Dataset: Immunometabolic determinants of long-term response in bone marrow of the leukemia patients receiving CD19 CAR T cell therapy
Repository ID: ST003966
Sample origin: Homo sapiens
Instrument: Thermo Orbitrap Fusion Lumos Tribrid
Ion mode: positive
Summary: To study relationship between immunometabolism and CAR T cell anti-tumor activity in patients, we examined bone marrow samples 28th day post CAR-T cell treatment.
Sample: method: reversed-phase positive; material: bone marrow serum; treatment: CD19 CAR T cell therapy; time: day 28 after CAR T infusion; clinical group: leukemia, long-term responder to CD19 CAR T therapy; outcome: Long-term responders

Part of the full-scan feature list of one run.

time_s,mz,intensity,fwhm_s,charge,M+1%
589,483.8506,3.7e6,7,2,66
589,583.0761,3.2e6,6,1,18
589,600.9242,3.0e6,8,2,75
589,611.9148,2.8e6,6,-,-
589,633.9281,2.2e6,8,1,38
589,843.5836,1.7e6,6,2,101
589,592.4112,1.7e6,9,-,-
589,717.9974,1.5e6,6,2,80
589,646.7839,1.5e6,7,3,78
589,583.7450,1.5e6,6,-,-
589,124.0868,1.4e6,8,-,-
589,591.4081,1.3e6,4,-,-
589,569.0695,1.3e6,8,-,-
589,661.1255,1.3e6,5,3,126
589,781.5253,8.7e5,5,-,-
589,494.8417,2.2e6,7,2,43
589,570.3968,9.4e5,7,-,-
589,475.3374,8.9e5,7,-,-
589,729.4919,8.7e5,6,-,-
589,696.9856,8.2e5,9,-,-
590,178.2870,3.6e6,10,-,-
590,568.7351,3.3e6,7,-,-
590,578.9110,3.2e6,9,2,68
590,865.5922,9.1e5,8,-,-
591,553.7255,3.0e6,9,3,91
591,706.9753,1.6e6,9,2,71
591,695.9840,1.5e6,7,2,74
591,724.4983,9.0e5,6,3,74
591,563.0584,8.2e5,10,-,-
592,539.0500,3.2e6,7,-,-
592,461.8376,2.8e6,7,2,62
592,821.5694,2.2e6,9,2,81
592,512.3349,2.0e6,3,-,-
592,617.0987,2.0e6,9,-,-
592,239.1644,1.9e6,2,-,-
592,472.8284,1.8e6,6,-,-
592,737.5022,1.4e6,8,-,-
592,709.8233,1.3e6,5,-,-
592,715.5209,1.0e6,5,1,63
592,665.4589,1.0e6,12,-,-
592,687.4697,9.9e5,6,-,-
592,844.5868,9.0e5,8,-,-
592,813.5567,8.8e5,6,-,-
592,592.9126,8.8e5,6,-,-
592,685.1430,8.6e5,5,-,-
592,1156.8126,8.5e5,7,1,82
592,540.7014,8.5e5,5,-,-
592,204.1383,3.6e6,2,-,-
592,235.1694,2.8e6,3,-,-
592,589.9019,2.6e6,6,2,55
592,631.7740,1.9e6,6,3,113
592,283.0789,1.1e6,5,-,-
592,533.3743,8.9e5,7,-,-
593,548.3846,1.5e6,10,2,44
593,612.9177,9.6e5,7,-,-
593,754.5374,9.0e5,11,-,-
593,542.4266,3.6e6,6,1,28
593,799.5577,3.4e6,8,2,70
593,539.3845,2.7e6,6,-,-
593,602.7579,2.2e6,8,-,-
593,268.1091,2.0e6,2,-,-
593,652.4599,1.9e6,6,-,-
593,337.2738,1.9e6,2,-,-
593,617.4322,1.8e6,8,-,-
593,673.9710,1.7e6,10,2,96
593,267.6099,1.5e6,2,-,-
593,685.4653,1.4e6,6,2,57
593,509.3798,1.3e6,13,-,-
593,566.9158,1.3e6,6,-,-
593,695.1479,1.1e6,9,-,-
593,112.5194,1.0e6,5,-,-
594,791.5439,9.1e5,4,-,-
595,643.4440,1.1e6,7,-,-
595,894.6148,9.2e5,8,2,88
595,533.7088,8.8e5,7,-,-
595,777.5443,5.6e6,6,2,74
595,556.8978,4.8e6,7,2,53
595,448.3377,4.0e6,7,2,53
595,508.3762,3.6e6,15,-,-
595,651.9582,2.8e6,6,-,-
595,567.8887,2.5e6,6,2,43
595,684.9621,1.7e6,7,1,49
595,680.8067,1.5e6,7,3,62
595,603.0925,1.3e6,7,-,-
595,1112.7874,1.2e6,8,1,67
595,621.4308,1.2e6,12,-,-
595,617.7675,1.1e6,9,-,-
595,924.6730,1.1e6,6,-,-
595,695.4816,9.7e5,12,-,-
596,587.7481,2.6e6,7,3,89
596,662.9493,1.7e6,6,2,102
596,524.7090,1.7e6,6,3,69
596,539.7188,1.1e6,8,-,-
596,800.5610,1.1e6,7,-,-
596,1069.7648,1.1e6,9,-,-
596,112.5195,9.9e5,6,-,-
596,518.6992,8.1e5,5,-,-
596,534.8846,4.4e6,7,2,60
596,156.9906,2.7e6,72,-,-
596,630.4467,2.0e6,8,-,-
596,545.8759,2.0e6,8,2,59
596,439.8245,2.0e6,6,2,74
596,665.7964,1.3e6,7,3,107
596,757.0361,1.3e6,8,-,-
596,693.4759,1.3e6,10,-,-
596,582.0729,9.3e5,6,3,107
597,115.9640,3.9e6,10,-,-
597,509.6989,1.4e6,8,3,83
597,664.4569,1.4e6,10,-,-
597,680.4716,1.2e6,9,-,-
597,747.0186,1.2e6,6,2,74
597,641.9392,1.2e6,6,-,-
597,621.9335,9.2e5,5,-,-
598,544.4009,3.5e6,7,2,37
598,1068.7612,1.9e6,8,-,-
598,725.0051,1.4e6,6,-,-
598,450.8153,1.1e6,7,-,-
598,666.4644,9.4e5,11,-,-
598,400.7644,8.6e5,43,-,-
598,526.3758,8.4e5,13,-,-
599,573.0726,3.2e6,7,3,92
599,558.3975,2.4e6,9,3,95
599,416.2645,1.8e6,3,-,-
599,651.1213,1.7e6,7,3,102
599,498.4003,1.1e6,3,-,-
599,553.0561,1.1e6,5,-,-
599,631.1052,9.0e5,11,-,-
599,729.1701,8.8e5,7,-,-
599,512.8716,3.6e6,6,2,60
599,1024.7352,3.1e6,7,1,50
599,608.4338,2.2e6,8,-,-
599,640.9361,1.9e6,7,2,86
599,714.8297,1.2e6,7,-,-
599,141.9586,1.1e6,59,-,-
599,872.6042,1.0e6,7,2,107
599,753.5223,1.0e6,5,-,-
599,599.4179,9.9e5,7,-,-
599,839.5697,9.8e5,8,1,54
599,738.5073,9.8e5,16,-,-
599,276.1249,9.5e5,4,-,-
600,629.9451,3.1e6,8,-,-
600,618.9229,2.2e6,7,-,-
600,636.4461,1.9e6,8,3,90
600,850.5908,1.7e6,7,2,93
600,702.9921,1.5e6,8,-,-
600,735.9958,1.1e6,6,2,101
600,182.9853,9.3e5,64,-,-
600,817.5903,8.5e5,5,-,-
600,357.3002,2.3e6,2,-,-
600,523.8625,1.9e6,7,-,-
600,828.5789,1.8e6,8,2,156
600,617.9503,1.5e6,5,-,-
600,339.2894,1.5e6,3,-,-
600,725.5071,1.4e6,6,2,45
600,275.6256,1.3e6,4,-,-
600,420.2477,1.2e6,36,2,72
600,397.2930,1.0e6,3,-,-
600,699.8195,1.0e6,11,3,152
601,644.4947,5.7e6,5,1,36
601,607.9322,3.8e6,5,1,20
601,681.4798,1.6e6,7,-,-
601,713.9827,1.4e6,8,1,69
601,831.5702,1.2e6,9,-,-
601,490.8584,2.8e6,7,1,29
601,622.1052,2.0e6,8,3,67
601,694.4789,1.7e6,6,-,-
601,619.4241,1.5e6,8,-,-
601,703.4939,1.5e6,7,-,-
601,303.2321,1.4e6,4,-,-
601,685.8132,1.3e6,8,-,-
601,649.4483,9.5e5,8,-,-
602,980.7092,3.5e6,7,1,55
602,478.3293,3.0e6,53,-,-
602,500.3752,2.8e6,6,-,-
602,544.0564,2.7e6,9,-,-
602,607.4300,2.2e6,7,-,-
602,811.5329,1.1e6,24,-,-
602,715.1629,8.4e5,7,-,-
602,484.2543,4.7e6,3,1,33
602,585.9189,3.3e6,7,2,55
602,512.2857,2.0e6,3,-,-
602,131.5335,1.5e6,7,-,-
602,577.4048,9.6e5,8,-,-
602,601.7544,8.8e5,7,-,-
602,101.0111,8.7e5,15,-,-
603,621.7706,2.4e6,7,-,-
603,807.0670,2.3e6,8,-,-
603,395.2062,2.3e6,3,-,-
603,680.9788,1.6e6,6,1,48
603,489.2098,1.2e6,2,-,-
604,399.2507,4.3e6,2,-,-
604,596.9100,1.8e6,7,2,70
604,491.3599,1.6e6,8,-,-
604,607.7644,1.4e6,8,-,-
604,748.8525,1.2e6,7,-,-
604,552.7217,8.7e5,5,-,-
604,178.2899,4.9e6,7,-,-
604,785.0539,3.1e6,8,1,21
604,151.0964,2.4e6,3,-,-
604,396.3321,2.3e6,3,-,-
